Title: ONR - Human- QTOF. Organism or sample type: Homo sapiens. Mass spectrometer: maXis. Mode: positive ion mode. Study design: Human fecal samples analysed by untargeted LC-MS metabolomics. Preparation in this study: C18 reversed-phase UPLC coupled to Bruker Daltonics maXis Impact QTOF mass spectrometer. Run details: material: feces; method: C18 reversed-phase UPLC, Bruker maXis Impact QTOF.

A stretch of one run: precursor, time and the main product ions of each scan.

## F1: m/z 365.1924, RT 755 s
strong (>30%): 90.977 123.040 158.963 181.083 193.083 307.150 365.196
medium (5-30%): 121.061 163.071 207.099 226.953 293.141 305.165 363.183

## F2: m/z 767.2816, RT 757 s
strong (>30%): 767.280
medium (5-30%): 123.041 179.068 205.045 209.080 226.952 237.108 293.141 443.229 765.515
weak (<5%): 211.094 359.173 421.206 477.225

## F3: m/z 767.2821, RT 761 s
strong (>30%): 767.284
medium (5-30%): 158.964 226.952 237.109 371.164 765.488

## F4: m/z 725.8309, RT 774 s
strong (>30%): 685.439 725.830
medium (5-30%): 686.437
weak (<5%): 123.040 158.965 163.074 211.094 217.109 223.093 226.955 267.121 307.118 352.137 425.208 556.942 687.434 723.417 723.466

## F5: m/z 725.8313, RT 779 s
strong (>30%): 685.435 725.831
medium (5-30%): 237.109 686.441 687.446
weak (<5%): 179.067 181.083 184.893 193.086 197.077 209.075 226.952 255.123 293.136 329.159

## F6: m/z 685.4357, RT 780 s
strong (>30%): 685.434
medium (5-30%): 90.977 123.043 158.962 216.924 223.093 329.153 337.161 683.327 683.376 683.423 683.457 683.542 683.635
weak (<5%): 205.044 217.082 217.103 251.122

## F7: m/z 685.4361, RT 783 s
strong (>30%): 685.438
medium (5-30%): 107.965 123.041 137.060 158.964 175.033 181.081 197.079 216.921 226.949 253.108 295.153 309.168 313.168 349.160 369.192 683.330 683.438

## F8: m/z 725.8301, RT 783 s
strong (>30%): 685.435 725.831
medium (5-30%): 329.158 686.438
weak (<5%): 197.080 211.090 218.920 235.089 295.152 307.152 323.145 325.159 367.176 409.265 687.446 699.300 723.358 723.479

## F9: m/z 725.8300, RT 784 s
strong (>30%): 725.829
medium (5-30%): 137.058 237.109 685.433 686.444
weak (<5%): 80.947 123.041 132.988 191.027 195.101 226.953 235.127 255.118 313.160 641.360 687.440

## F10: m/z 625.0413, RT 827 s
strong (>30%): 622.029
medium (5-30%): 540.006 623.032
weak (<5%): 477.989 558.017
